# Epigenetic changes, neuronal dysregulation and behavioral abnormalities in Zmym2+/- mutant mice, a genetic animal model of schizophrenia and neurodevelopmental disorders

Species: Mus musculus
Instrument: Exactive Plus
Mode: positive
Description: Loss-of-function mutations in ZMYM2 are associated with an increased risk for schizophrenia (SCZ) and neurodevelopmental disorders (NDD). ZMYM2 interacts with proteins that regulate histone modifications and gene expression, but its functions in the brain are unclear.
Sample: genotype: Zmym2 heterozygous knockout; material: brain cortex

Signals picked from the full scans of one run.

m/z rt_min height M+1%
434.170 5.86 1.8e5 37
523.361 5.86 7.5e4 -
518.406 5.88 1.3e5 -
327.227 5.88 1.9e5 21
389.198 5.88 9.5e4 30
406.188 5.88 7.5e4 -
321.210 5.89 1.5e5 20
374.306 5.89 1.0e5 -
381.232 5.89 7.5e4 -
494.173 5.90 2.4e5 44
445.120 5.90 1.9e5 35
552.370 5.90 7.5e4 -
339.287 5.91 4.5e5 20
488.311 5.91 9.7e4 41
379.261 5.91 7.4e4 -
365.303 5.92 4.5e5 21
554.176 5.92 7.5e5 48
371.101 5.92 3.6e5 29
711.574 5.92 2.8e5 43
343.321 5.92 1.2e5 -
407.293 5.93 1.1e5 -
302.305 5.93 1.1e5 -
482.421 5.93 8.1e4 -
460.258 5.93 2.1e5 -
756.652 5.93 1.9e5 -
382.281 5.93 1.7e5 -
304.285 5.93 1.6e5 -
710.556 5.93 1.4e5 -
484.436 5.93 1.1e5 -
624.520 5.93 1.1e5 -
525.271 5.94 2.5e5 -
483.404 5.94 1.9e5 -
469.389 5.94 1.7e5 -
517.273 5.94 1.7e5 -
379.320 5.94 1.3e5 -
626.500 5.94 1.1e5 -
420.318 5.94 1.1e5 -
381.330 5.94 3.2e5 -
526.447 5.94 3.0e5 -
384.307 5.95 6.7e5 -
743.641 5.95 6.4e5 -
416.353 5.95 3.9e5 -
450.288 5.95 3.5e5 -
551.253 5.95 2.5e5 -
278.233 5.95 2.2e5 -
570.473 5.95 1.9e5 -
246.206 5.95 1.7e5 -
769.574 5.96 6.3e5 -
369.429 5.96 6.1e5 -
399.269 5.96 4.0e5 -
493.311 5.96 3.3e5 -
457.283 5.96 6.7e5 35
425.362 5.96 3.7e5 -
556.457 5.96 2.2e5 -
808.594 5.96 2.0e5 -
511.256 5.97 4.4e5 -
744.643 5.97 3.0e5 -
815.592 5.97 3.0e5 -
818.566 5.97 7.8e5 58
747.592 5.97 6.7e5 45
402.338 5.97 6.7e5 -
512.431 5.97 3.4e5 -
458.420 5.97 2.7e5 -
332.288 5.97 1.7e5 -
824.584 5.98 4.7e5 -
300.298 5.98 4.2e5 -
498.415 5.98 2.1e5 -
807.592 5.98 3.9e5 -
244.264 5.98 2.6e5 -
404.236 5.98 2.2e5 -
314.277 5.98 2.2e5 -
439.256 5.99 2.2e5 -
540.462 6.00 2.6e5 -
756.651 6.00 1.5e5 -
255.232 6.00 1.4e5 -
458.348 6.00 1.3e5 -
367.320 6.00 1.3e5 -
407.293 6.00 1.2e5 -
385.331 6.01 3.1e5 -
278.233 6.01 1.9e5 -
640.515 6.01 1.4e5 -
444.272 6.01 1.6e5 -
509.420 6.01 1.1e5 -
525.271 6.01 2.2e5 -
484.436 6.01 2.0e5 -
458.384 6.01 1.9e5 -
428.374 6.01 1.5e5 -
524.569 6.01 1.1e5 -
344.227 6.01 1.1e5 -
383.352 6.02 2.7e5 -
711.575 6.02 2.3e5 -
528.246 6.02 1.8e5 -
304.284 6.02 1.6e5 -
626.500 6.02 1.1e5 -
654.530 6.02 1.1e5 -
542.442 6.02 1.0e5 -
555.282 6.02 8.7e4 -
369.336 6.02 2.8e5 -
391.318 6.02 1.2e5 -
269.247 6.02 1.0e5 -
